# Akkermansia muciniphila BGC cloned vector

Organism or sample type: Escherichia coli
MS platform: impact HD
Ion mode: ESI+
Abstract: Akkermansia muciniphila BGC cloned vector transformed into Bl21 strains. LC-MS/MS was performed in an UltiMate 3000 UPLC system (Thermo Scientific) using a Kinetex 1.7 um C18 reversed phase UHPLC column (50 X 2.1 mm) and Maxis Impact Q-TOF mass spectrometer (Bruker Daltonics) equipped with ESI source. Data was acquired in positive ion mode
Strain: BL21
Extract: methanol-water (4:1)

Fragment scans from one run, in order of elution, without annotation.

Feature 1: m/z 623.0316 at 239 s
[331.9523:10] / [393.9703:16] / [413.9764:11] / [415.9726:10] / [455.9870:16] / [475.9926:16] / [477.9902:33] / [540.0059:82] / [558.0161:24] / [623.0316:100]

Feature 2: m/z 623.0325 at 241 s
[273.1340:13] / [301.1304:10] / [393.9702:17] / [413.9761:12] / [455.9873:15] / [475.9942:18] / [477.9899:32] / [540.0069:74] / [558.0164:28] / [623.0315:100]

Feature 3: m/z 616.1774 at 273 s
[398.2391:2] / [498.1496:2] / [555.1667:3] / [557.1633:38] / [558.1652:13] / [559.1675:2] / [572.1568:1] / [614.1812:6] / [616.1768:100]

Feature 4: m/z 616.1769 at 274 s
[398.2412:1] / [498.1491:2] / [499.1514:1] / [555.1666:3] / [557.1636:38] / [558.1656:15] / [559.1703:3] / [572.1525:1] / [614.1791:7] / [616.1773:100]

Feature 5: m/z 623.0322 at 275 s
[331.9540:10] / [393.9717:16] / [413.9756:12] / [415.9726:11] / [455.9880:15] / [475.9935:16] / [477.9898:32] / [540.0059:79] / [558.0150:28] / [623.0327:100]

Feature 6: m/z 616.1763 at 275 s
[498.1501:2] / [543.1412:1] / [555.1691:3] / [556.1662:2] / [557.1633:40] / [558.1672:15] / [559.1697:3] / [572.1456:2] / [614.1810:8] / [616.1767:100]

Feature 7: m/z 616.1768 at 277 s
[498.1462:2] / [499.1508:1] / [555.1722:2] / [556.1757:1] / [557.1647:36] / [558.1660:15] / [559.1682:3] / [572.1457:2] / [614.1808:8] / [616.1769:100]

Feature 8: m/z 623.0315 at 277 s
[393.9703:17] / [413.9761:11] / [415.9742:10] / [455.9867:14] / [475.9935:17] / [477.9887:30] / [540.0056:81] / [541.0084:10] / [558.0179:29] / [623.0321:100]

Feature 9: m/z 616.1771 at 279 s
[498.1502:3] / [555.1652:3] / [556.1706:1] / [557.1631:43] / [558.1664:15] / [559.1696:3] / [572.1505:4] / [573.1538:1] / [614.1765:7] / [616.1765:100]

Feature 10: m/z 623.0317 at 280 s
[393.9691:17] / [413.9768:11] / [415.9720:11] / [455.9876:16] / [475.9923:20] / [477.9882:36] / [540.0057:82] / [541.0069:9] / [558.0165:28] / [623.0315:100]

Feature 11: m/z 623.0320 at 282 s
[331.9543:10] / [393.9700:17] / [413.9758:11] / [415.9736:11] / [455.9865:17] / [475.9938:16] / [477.9893:31] / [540.0057:85] / [558.0161:26] / [623.0317:100]

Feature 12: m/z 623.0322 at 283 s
[331.9547:10] / [393.9709:19] / [413.9778:11] / [415.9734:11] / [455.9865:15] / [475.9927:18] / [477.9896:29] / [540.0058:79] / [558.0170:30] / [623.0321:100]

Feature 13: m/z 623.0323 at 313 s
[331.9541:9] / [393.9708:15] / [413.9748:11] / [415.9725:11] / [455.9876:15] / [475.9912:19] / [477.9891:31] / [540.0056:85] / [558.0166:31] / [623.0318:100]

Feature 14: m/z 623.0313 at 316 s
[393.9696:15] / [413.9781:10] / [415.9713:11] / [455.9879:13] / [475.9927:15] / [477.9891:29] / [540.0056:71] / [541.0105:9] / [558.0153:27] / [623.0327:100]

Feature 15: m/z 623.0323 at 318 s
[393.9716:13] / [413.9766:9] / [415.9718:12] / [455.9866:12] / [475.9919:17] / [477.9908:28] / [540.0063:81] / [541.0084:9] / [558.0178:28] / [623.0325:100]

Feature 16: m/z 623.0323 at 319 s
[331.9533:9] / [393.9719:14] / [413.9779:10] / [415.9730:11] / [455.9874:14] / [475.9941:18] / [477.9903:32] / [540.0058:80] / [558.0168:25] / [623.0320:100]

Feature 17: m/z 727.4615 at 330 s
[104.1083:4] / [120.9664:5] / [121.1013:3] / [164.0084:5] / [487.2720:3] / [552.5092:4] / [563.4985:3] / [589.5198:13] / [590.5250:3] / [727.4609:100]

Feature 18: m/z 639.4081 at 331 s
[467.2074:2] / [468.2053:1] / [639.4081:100]

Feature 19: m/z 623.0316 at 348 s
[393.9702:22] / [413.9775:12] / [455.9887:13] / [475.9937:18] / [477.9903:33] / [540.0060:81] / [558.0167:29] / [619.4388:14] / [620.4428:23] / [623.0319:100]

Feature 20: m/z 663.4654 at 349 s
[385.1752:2] / [663.4650:100]

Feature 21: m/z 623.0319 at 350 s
[393.9709:17] / [413.9771:12] / [415.9718:11] / [455.9856:14] / [475.9929:18] / [477.9889:33] / [540.0057:81] / [541.0091:11] / [558.0168:27] / [623.0311:100]

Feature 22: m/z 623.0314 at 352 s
[393.9707:18] / [413.9766:11] / [415.9731:12] / [455.9873:17] / [475.9930:17] / [477.9901:29] / [540.0057:73] / [541.0068:8] / [558.0153:32] / [623.0320:100]

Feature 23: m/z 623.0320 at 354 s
[393.9702:15] / [413.9783:11] / [415.9740:12] / [455.9866:18] / [475.9945:20] / [477.9905:27] / [540.0059:76] / [541.0090:11] / [558.0173:27] / [623.0314:100]

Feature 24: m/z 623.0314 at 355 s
[331.9536:12] / [393.9707:16] / [413.9766:14] / [415.9733:11] / [455.9868:16] / [475.9934:20] / [477.9888:32] / [540.0060:80] / [558.0161:30] / [623.0322:100]

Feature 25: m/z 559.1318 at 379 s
[223.0625:9] / [225.0390:5] / [225.0591:6] / [227.0448:10] / [286.0100:7] / [301.2138:14] / [355.0703:8] / [357.0738:11] / [559.1301:100]

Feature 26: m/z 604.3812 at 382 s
[137.0689:8] / [548.3179:6] / [602.3683:17] / [604.3832:100]

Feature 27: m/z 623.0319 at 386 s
[331.9536:9] / [393.9708:15] / [413.9761:11] / [415.9725:13] / [455.9868:15] / [475.9930:21] / [477.9905:30] / [540.0058:85] / [558.0168:28] / [623.0322:100]

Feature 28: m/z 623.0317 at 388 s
[393.9702:16] / [413.9781:11] / [415.9715:11] / [455.9871:14] / [475.9922:18] / [477.9886:29] / [540.0059:82] / [541.0085:9] / [558.0165:26] / [623.0325:100]

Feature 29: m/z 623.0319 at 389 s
[393.9716:17] / [413.9768:11] / [415.9735:11] / [455.9869:13] / [475.9962:15] / [477.9890:27] / [540.0054:80] / [541.0088:10] / [558.0161:24] / [623.0312:100]

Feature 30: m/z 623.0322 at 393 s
[393.9711:15] / [413.9770:10] / [415.9723:10] / [455.9897:14] / [475.9935:15] / [477.9897:25] / [540.0059:70] / [541.0077:9] / [558.0175:26] / [623.0325:100]

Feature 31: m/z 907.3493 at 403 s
[164.0084:1] / [515.1959:1] / [697.4705:1] / [740.5151:1] / [741.5322:1] / [907.3502:100]

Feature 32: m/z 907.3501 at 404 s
[164.0101:9] / [577.5226:5] / [740.5109:7] / [907.3518:100]

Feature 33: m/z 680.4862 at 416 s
[81.0703:5] / [109.1035:8] / [268.2669:7] / [299.2537:5] / [339.3548:5] / [341.2691:100] / [342.2742:16] / [343.2733:6] / [539.4681:14] / [678.4832:5]

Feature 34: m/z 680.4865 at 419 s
[111.1176:3] / [207.2150:3] / [225.2184:3] / [299.2593:9] / [327.2480:3] / [341.2692:100] / [342.2726:17] / [539.4636:15] / [540.4750:5] / [677.4713:6]

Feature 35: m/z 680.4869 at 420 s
[95.0885:3] / [137.1334:3] / [155.0119:3] / [299.2573:8] / [327.2561:3] / [341.2683:100] / [342.2729:20] / [539.4680:13] / [540.4719:3] / [677.4756:3]

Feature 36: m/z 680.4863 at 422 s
[81.0703:3] / [137.1337:4] / [299.2595:11] / [327.2496:5] / [341.2692:100] / [342.2712:30] / [521.4566:3] / [539.4699:15] / [540.4724:5] / [677.4849:3]

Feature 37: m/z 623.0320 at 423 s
[393.9718:15] / [413.9770:10] / [415.9740:10] / [455.9875:15] / [475.9931:18] / [477.9891:29] / [540.0059:79] / [541.0052:9] / [558.0153:27] / [623.0319:100]

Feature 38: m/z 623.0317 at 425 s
[331.9537:11] / [393.9701:20] / [413.9764:13] / [415.9725:13] / [455.9868:18] / [475.9939:21] / [477.9898:35] / [540.0057:95] / [558.0164:33] / [623.0316:100]

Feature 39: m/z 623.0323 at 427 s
[393.9718:19] / [413.9763:10] / [415.9729:12] / [455.9871:16] / [475.9933:19] / [477.9890:30] / [540.0061:83] / [541.0090:9] / [558.0154:27] / [623.0322:100]

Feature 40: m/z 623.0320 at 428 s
[393.9708:19] / [413.9782:13] / [415.9725:13] / [455.9857:19] / [475.9930:24] / [477.9893:38] / [540.0062:100] / [541.0109:13] / [558.0165:38] / [623.0320:98]

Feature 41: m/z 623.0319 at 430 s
[393.9703:19] / [413.9762:12] / [415.9712:11] / [455.9857:15] / [475.9936:20] / [477.9888:33] / [540.0059:86] / [541.0101:10] / [558.0145:27] / [623.0326:100]

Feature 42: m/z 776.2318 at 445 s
[223.0635:48] / [225.0454:20] / [285.0090:27] / [299.0614:61] / [355.0705:100] / [356.0707:38] / [357.0682:29] / [359.0282:53] / [371.1029:36] / [429.0893:25]

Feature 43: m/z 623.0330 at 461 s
[331.9546:15] / [393.9719:21] / [413.9779:14] / [415.9720:14] / [455.9889:16] / [475.9940:25] / [477.9898:39] / [540.0062:93] / [558.0155:33] / [623.0317:100]

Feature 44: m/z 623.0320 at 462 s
[331.9527:10] / [393.9705:16] / [413.9749:12] / [415.9714:12] / [455.9888:21] / [475.9920:14] / [477.9891:42] / [540.0052:86] / [558.0193:30] / [623.0318:100]

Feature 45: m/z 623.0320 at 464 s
[115.0873:16] / [331.9541:13] / [393.9710:21] / [455.9860:17] / [475.9943:18] / [477.9900:39] / [540.0055:81] / [541.0107:11] / [558.0153:29] / [623.0311:100]

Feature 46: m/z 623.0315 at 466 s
[115.0867:14] / [331.9561:9] / [393.9716:18] / [413.9754:9] / [455.9894:16] / [475.9956:17] / [477.9915:27] / [540.0077:66] / [558.0182:26] / [623.0314:100]

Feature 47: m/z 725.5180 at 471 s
[164.0093:9] / [299.2617:7] / [483.2908:22] / [484.2943:7] / [563.5002:4] / [585.4832:4] / [685.4338:12] / [686.4399:9] / [725.5173:100]

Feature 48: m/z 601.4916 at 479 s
[181.9454:5] / [359.2675:36] / [373.2775:12] / [374.2834:7] / [375.2855:5] / [601.4913:100]

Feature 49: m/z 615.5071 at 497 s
[115.0872:6] / [353.2911:2] / [373.2830:43] / [374.2869:14] / [387.3023:6] / [388.3060:3] / [613.5452:2] / [615.5094:100]

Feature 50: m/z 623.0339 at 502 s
[115.0873:37] / [365.3186:29] / [366.2994:16] / [383.3250:24] / [455.9857:15] / [477.9939:33] / [540.0072:89] / [541.0079:15] / [558.0176:31] / [623.0314:100]

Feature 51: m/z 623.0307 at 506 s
[115.0883:39] / [365.3153:16] / [366.2977:15] / [383.3268:27] / [415.9733:10] / [475.9929:17] / [477.9832:29] / [540.0043:79] / [558.0169:25] / [623.0328:100]

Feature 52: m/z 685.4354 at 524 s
[683.5161:1] / [685.4362:100]

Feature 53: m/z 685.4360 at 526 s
[685.4361:100]

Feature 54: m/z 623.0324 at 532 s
[70.0665:19] / [115.0870:81] / [365.3185:56] / [366.3021:19] / [415.9810:19] / [475.9944:23] / [477.9925:28] / [540.0023:69] / [558.0214:33] / [623.0345:100]

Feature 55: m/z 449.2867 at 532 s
[162.9975:5] / [447.2898:16] / [449.2881:100]

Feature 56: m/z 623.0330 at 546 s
[115.0874:84] / [347.3087:21] / [365.3163:41] / [366.3021:26] / [383.3279:43] / [475.9928:25] / [477.9884:26] / [540.0048:92] / [558.0161:39] / [623.0317:100]

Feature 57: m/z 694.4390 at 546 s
[167.9796:8] / [226.9519:11] / [273.1803:9] / [387.1856:8] / [388.1930:5] / [401.2084:8] / [466.2317:13] / [550.4859:7] / [651.3942:5] / [694.4391:100]

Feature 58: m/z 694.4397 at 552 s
[158.9648:7] / [167.9787:12] / [216.9239:11] / [226.9532:17] / [387.1902:7] / [401.2062:7] / [452.2183:7] / [466.2287:10] / [550.4916:12] / [694.4404:100]

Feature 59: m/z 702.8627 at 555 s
[90.9773:8] / [158.9644:31] / [184.0751:2] / [226.9516:100] / [294.9383:8] / [362.9261:16] / [363.9310:2] / [430.9152:8] / [563.4987:9] / [564.5049:4]

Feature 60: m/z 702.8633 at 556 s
[90.9771:12] / [158.9647:30] / [184.0739:18] / [226.9515:100] / [294.9382:8] / [325.2802:4] / [362.9244:11] / [430.9177:4] / [563.5030:38] / [564.5089:15]

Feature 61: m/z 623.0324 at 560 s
[115.0872:17] / [393.9712:21] / [413.9774:13] / [415.9723:12] / [455.9883:16] / [475.9954:18] / [477.9909:29] / [540.0054:86] / [558.0159:32] / [623.0325:100]

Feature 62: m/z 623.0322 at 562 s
[393.9698:19] / [413.9789:11] / [415.9728:10] / [455.9879:18] / [475.9922:18] / [477.9901:36] / [540.0064:85] / [541.0110:10] / [558.0154:26] / [623.0330:100]

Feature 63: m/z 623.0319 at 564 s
[393.9703:19] / [413.9762:12] / [415.9725:11] / [455.9882:18] / [475.9928:23] / [477.9881:32] / [540.0056:91] / [541.0094:11] / [558.0161:34] / [623.0311:100]

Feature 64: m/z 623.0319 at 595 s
[331.9531:10] / [393.9711:20] / [413.9761:11] / [415.9728:11] / [455.9863:19] / [475.9937:19] / [477.9884:32] / [540.0062:87] / [558.0142:30] / [623.0320:100]

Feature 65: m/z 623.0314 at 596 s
[393.9698:18] / [413.9760:12] / [415.9729:13] / [455.9874:18] / [475.9940:19] / [477.9888:34] / [540.0057:80] / [541.0083:10] / [558.0164:26] / [623.0325:100]

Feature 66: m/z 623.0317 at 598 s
[331.9546:10] / [393.9718:19] / [413.9775:11] / [415.9724:11] / [455.9872:16] / [475.9936:18] / [477.9892:31] / [540.0060:83] / [558.0164:26] / [623.0325:100]

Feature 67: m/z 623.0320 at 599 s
[393.9715:17] / [413.9754:12] / [415.9733:11] / [455.9870:15] / [475.9930:17] / [477.9898:33] / [540.0054:84] / [541.0099:10] / [558.0159:25] / [623.0323:100]

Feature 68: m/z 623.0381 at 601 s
[393.9756:23] / [413.9803:13] / [415.9763:12] / [455.9918:18] / [475.9988:21] / [477.9943:32] / [540.0110:92] / [541.0143:9] / [558.0221:31] / [623.0381:100]
